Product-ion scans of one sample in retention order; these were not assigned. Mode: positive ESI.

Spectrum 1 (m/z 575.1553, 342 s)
strong (>30%): 557.1437
medium (5-30%): 558.1459 361.0704 497.1227 405.0601
weak (<5%): 557.0623 469.1268 539.1304 479.1093 452.1263

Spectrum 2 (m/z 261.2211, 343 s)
strong (>30%): 93.0701 121.1012 261.2209 81.0703 95.0858 243.2104 135.1167 107.0857 149.1322 79.0546 163.1478 67.0548 145.1008 109.1014 147.1166 119.0855 133.1010 173.1322
medium (5-30%): 161.1324 159.1166 131.0857 187.1477

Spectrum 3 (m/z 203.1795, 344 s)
strong (>30%): 203.1793 147.1167 95.0859 109.1014 133.1011 105.0702 119.0857 107.0857
medium (5-30%): 81.0703 161.1324 121.1012 84.9601 123.1170 93.0702 69.0705 175.1480 91.0545 67.0548 148.1197 135.1169 83.0860 55.0548

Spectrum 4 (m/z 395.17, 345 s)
strong (>30%): 98.0967 311.1170
medium (5-30%): 182.1539 312.1183
weak (<5%): 99.0999 64.9483

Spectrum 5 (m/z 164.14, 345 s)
strong (>30%): 164.1432 113.9638
medium (5-30%): 131.9742 72.9376 90.9481
weak (<5%): 81.0704 100.0245 107.0858 95.0858

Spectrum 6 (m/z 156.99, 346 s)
strong (>30%): 115.9641
medium (5-30%): 74.9380 133.9745 125.0025 106.9921 92.9484 97.0079

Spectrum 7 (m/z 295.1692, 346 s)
strong (>30%): 223.1114
medium (5-30%): 235.1114 277.1583 295.1691 224.1148 195.1166 252.1138 234.1035 253.1214 81.0703 237.0908 69.0704 95.0858
weak (<5%): 236.1153 153.1273 93.0702 262.1351 83.0859 237.1269 67.0548 109.1013 251.1061

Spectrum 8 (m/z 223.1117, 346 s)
strong (>30%): 223.1115 195.1167
medium (5-30%): 208.0881 180.0931 165.0696 205.1012
weak (<5%): 196.1200 155.9744 195.0805 167.0853 179.0854 190.0773 209.0913 153.0696 177.9564 181.0975 207.0800 156.9826 182.0724 166.0738

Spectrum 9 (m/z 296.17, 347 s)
strong (>30%): 223.1116 224.1149
medium (5-30%): 235.1113 277.1585 195.1169 236.1151 253.1206 234.1037 252.1140 278.1619 237.0914 296.1726
weak (<5%): 262.1352 208.0881 196.1201 222.1036 237.1272

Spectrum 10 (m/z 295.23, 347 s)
strong (>30%): 223.1116
medium (5-30%): 235.1115 277.1583 224.1149 252.1142 195.1168 234.1036 253.1212 237.0911
weak (<5%): 236.1154 262.1351 278.1618 237.1267

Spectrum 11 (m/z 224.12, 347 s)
strong (>30%): 195.1167 208.0881 180.0932 196.1201
medium (5-30%): 165.0696 205.1011 209.0915 155.9745 179.0854 195.0804 167.0855 181.0974 190.0776 177.9563 153.0698 166.0732 207.0798 206.1043
weak (<5%): 182.0722 156.9839 196.0838 191.0821

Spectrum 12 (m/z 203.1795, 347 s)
strong (>30%): 147.1168 203.1794 105.0702 133.1012 95.0859 109.1014 119.0857 161.1324
medium (5-30%): 81.0704 121.1013 107.0858 175.1481 69.0705 91.0546 93.0703 123.1169 148.1200 135.1167 57.0706 67.0547
weak (<5%): 83.0860 55.0548

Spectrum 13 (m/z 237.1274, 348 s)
strong (>30%): 237.1275 219.1169
medium (5-30%): 222.1040 209.1327 169.1012 167.0856 179.0858 169.0648 195.1166 95.0494 194.1089 195.0807 181.1012 221.0940 209.0964 207.0804 204.0933 67.0549 64.0740 220.1201
weak (<5%): 155.0855 193.1008

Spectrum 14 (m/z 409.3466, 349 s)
strong (>30%): 203.1794 177.1637 95.0859 149.1325 205.1588 107.0859 121.1013 109.1014 163.1481 175.1481 189.1637 133.1013
medium (5-30%): 147.1169 187.1481 81.0704 135.1168 119.0858 161.1325 163.1118 93.0702 123.1170 105.0702

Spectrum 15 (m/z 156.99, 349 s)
strong (>30%): 115.9642 74.9381
medium (5-30%): 133.9747 125.0026 106.9922 92.9485
weak (<5%): 97.0079

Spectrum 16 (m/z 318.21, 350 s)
strong (>30%): 318.2114
medium (5-30%): 95.0857 56.9654 225.1575 216.1521 297.1707 121.1012 137.8649 107.0855 67.0544

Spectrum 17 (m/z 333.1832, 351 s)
strong (>30%): 64.0632
medium (5-30%): 275.1103 81.0701

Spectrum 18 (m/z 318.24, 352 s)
strong (>30%): 318.2408
medium (5-30%): 56.9654
weak (<5%): 60.0451 199.1327 95.0862 262.1433 216.1517 109.1016 133.1006 119.0855 65.0253 92.8842 97.9916 135.8316

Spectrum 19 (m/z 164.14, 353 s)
strong (>30%): 164.1433 113.9639
medium (5-30%): 131.9743 72.9377 90.9481
weak (<5%): 105.0340 107.0859 63.9541 63.9503 100.0247

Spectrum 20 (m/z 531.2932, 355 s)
strong (>30%): 311.1099
medium (5-30%): 211.0577 64.0661 312.1126

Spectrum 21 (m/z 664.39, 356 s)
strong (>30%): 177.0545
medium (5-30%): 145.0283 178.0580 195.0650

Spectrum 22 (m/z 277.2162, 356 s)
strong (>30%): 93.0702 81.0703 107.0857 67.0548 79.0547 69.0704 81.0339 95.0494 95.0858 277.2157 121.1012 135.1167 133.1011
medium (5-30%): 105.0701 109.1013 151.1115 147.1167 55.0549 91.0546 119.0856 71.0860 161.1323

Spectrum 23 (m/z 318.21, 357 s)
strong (>30%): 318.2115
medium (5-30%): 95.0859 81.0703 173.1339 135.1165

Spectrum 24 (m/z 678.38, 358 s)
strong (>30%): 515.3193 678.3751 516.3226
medium (5-30%): 347.0941
weak (<5%): 517.3263 233.0939

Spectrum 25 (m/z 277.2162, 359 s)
strong (>30%): 93.0702 81.0703 67.0548 107.0857 79.0547 69.0704 95.0859 81.0340 95.0495 277.2157 105.0701 133.1012 109.1014 121.1012 119.0857 55.0549 91.0546
medium (5-30%): 151.1116 147.1168 135.1168 165.1273 83.0859

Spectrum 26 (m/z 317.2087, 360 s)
strong (>30%): 317.2084
medium (5-30%): 81.0702 95.0858 60.0449 109.1014 69.0705 67.0549 106.0872 133.1013 93.0704 239.2715
weak (<5%): 159.1163

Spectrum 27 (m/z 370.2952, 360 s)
strong (>30%): 98.0603 352.2845 116.0707 84.0448 88.0761 86.0605 322.2740
medium (5-30%): 304.2631 100.0760 142.0862 102.0553 81.0704 95.0859 107.0495 217.0491 72.0813 167.0696 353.2885 67.0548 124.0757 114.0552 70.0656

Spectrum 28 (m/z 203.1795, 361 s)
strong (>30%): 203.1793 147.1167 133.1011 109.1013 119.0856 95.0859 105.0701
medium (5-30%): 161.1323 81.0703 121.1012 107.0857 84.9601 69.0705 123.1169 93.0702 175.1477 67.0547 83.0859 55.0548 148.1196 135.1171 91.0543

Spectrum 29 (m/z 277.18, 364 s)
strong (>30%): 93.0702 137.0597 107.0858 79.0547 81.0704 69.0705 67.0549 95.0859 121.1013
medium (5-30%): 105.0702 135.1169 147.1168 55.0549 95.0495 133.1012 161.1323 149.1324 91.0546 109.1014 119.0857 81.0339 83.0860

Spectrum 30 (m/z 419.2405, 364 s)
strong (>30%): 317.1722
medium (5-30%): 318.1758 137.0596 335.1822

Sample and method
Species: Euphorbiaceae
Instrument: Q-Exactive Plus
Preparation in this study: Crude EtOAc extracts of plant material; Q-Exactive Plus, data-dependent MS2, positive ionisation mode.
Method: Q-Exactive Plus, ddMS2, positive mode
Setting: New Caledonia
Extract: ethyl acetate
Material: plant crude extract
Title: New Caledonian Euphorbiaceae part1
Keywords: euphorbiaceae, new-caledonia
